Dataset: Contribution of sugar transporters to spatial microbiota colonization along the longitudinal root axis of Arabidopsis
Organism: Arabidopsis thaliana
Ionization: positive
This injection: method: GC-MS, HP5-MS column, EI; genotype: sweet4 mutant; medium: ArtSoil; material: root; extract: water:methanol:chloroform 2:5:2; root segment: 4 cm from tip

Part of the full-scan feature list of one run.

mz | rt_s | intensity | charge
114.0 | 876 | 4.0e3 | -
214.1 | 876 | 4.0e3 | -
144.0 | 876 | 4.0e3 | -
228.0 | 876 | 3.5e3 | -
241.0 | 876 | 3.1e3 | -
135.0 | 876 | 3.0e3 | -
213.0 | 876 | 2.9e3 | -
341.1 | 876 | 2.8e3 | -
286.0 | 876 | 2.8e3 | -
232.1 | 876 | 2.7e3 | -
208.0 | 876 | 2.7e3 | -
445.2 | 876 | 2.5e3 | -
61.0 | 876 | 2.5e3 | -
156.0 | 876 | 2.5e3 | -
98.0 | 876 | 2.0e3 | -
304.1 | 876 | 2.0e3 | -
290.1 | 876 | 1.9e3 | -
288.1 | 876 | 9.6e3 | -
198.0 | 876 | 4.2e3 | -
289.1 | 876 | 3.7e3 | -
176.0 | 876 | 2.7e3 | -
128.0 | 876 | 2.2e3 | -
270.0 | 876 | 2.2e3 | -
273.1 | 876 | 1.9e3 | -
364.1 | 877 | 3.0e3 | -
503.3 | 878 | 7.5e3 | 1
405.1 | 878 | 2.0e3 | -
520.3 | 878 | 1.3e4 | 1
403.2 | 878 | 7.9e3 | -
505.2 | 878 | 2.7e3 | 1
404.2 | 879 | 4.1e3 | -
521.2 | 879 | 3.8e3 | 1
160.0 | 879 | 2.8e3 | -
271.0 | 881 | 2.5e3 | -
435.2 | 881 | 4.5e3 | 1
361.1 | 881 | 3.6e3 | 1
393.2 | 881 | 2.7e3 | -
265.1 | 881 | 2.3e3 | -
345.1 | 881 | 4.4e3 | -
317.1 | 881 | 4.0e3 | -
295.1 | 882 | 5.6e3 | -
287.0 | 882 | 2.5e3 | -
296.1 | 882 | 1.9e3 | -
146.1 | 882 | 6.6e3 | -
303.1 | 885 | 3.6e3 | -
82.0 | 885 | 5.3e3 | -
88.0 | 885 | 4.6e3 | -
432.2 | 885 | 4.2e3 | -
209.0 | 885 | 4.2e3 | -
84.0 | 885 | 3.9e3 | -
151.0 | 885 | 3.8e3 | -
152.0 | 885 | 3.0e3 | -
182.0 | 885 | 2.0e3 | -
350.1 | 885 | 1.9e3 | -
114.0 | 885 | 1.5e4 | -
173.1 | 885 | 1.5e4 | -
175.0 | 885 | 1.4e4 | -
343.1 | 885 | 1.3e4 | -
102.1 | 885 | 1.3e4 | -
186.1 | 885 | 1.2e4 | -
243.1 | 885 | 1.2e4 | -
366.2 | 885 | 1.2e4 | 1
142.0 | 885 | 1.2e4 | -
276.1 | 885 | 1.1e4 | -
202.1 | 885 | 1.1e4 | -
116.1 | 885 | 1.0e4 | -
115.0 | 885 | 8.9e3 | -
132.0 | 885 | 8.7e3 | -
245.1 | 885 | 8.6e3 | -
302.1 | 885 | 8.6e3 | -
270.1 | 885 | 8.4e3 | -
331.1 | 885 | 8.0e3 | -
268.1 | 885 | 7.5e3 | -
169.0 | 885 | 6.4e3 | -
358.1 | 885 | 6.4e3 | -
242.1 | 885 | 6.3e3 | -
113.0 | 885 | 6.2e3 | -
87.0 | 885 | 5.4e3 | -
187.0 | 885 | 5.0e3 | -
334.1 | 885 | 4.9e3 | -
240.1 | 885 | 4.8e3 | -
144.0 | 885 | 4.5e3 | -
170.0 | 885 | 4.4e3 | -
336.1 | 885 | 4.3e3 | -
141.0 | 885 | 4.0e3 | -
248.1 | 885 | 3.8e3 | -
168.0 | 885 | 3.6e3 | -
346.1 | 885 | 3.3e3 | -
342.1 | 885 | 3.3e3 | -
359.1 | 885 | 3.0e3 | -
433.2 | 885 | 2.9e3 | -
266.1 | 885 | 2.6e3 | -
393.2 | 885 | 2.5e3 | -
360.1 | 885 | 2.5e3 | 1
328.0 | 885 | 2.3e3 | -
272.0 | 885 | 2.2e3 | -
180.0 | 885 | 2.1e3 | -
98.0 | 885 | 2.1e3 | -
81.0 | 885 | 2.0e3 | -
379.1 | 885 | 1.7e3 | 1
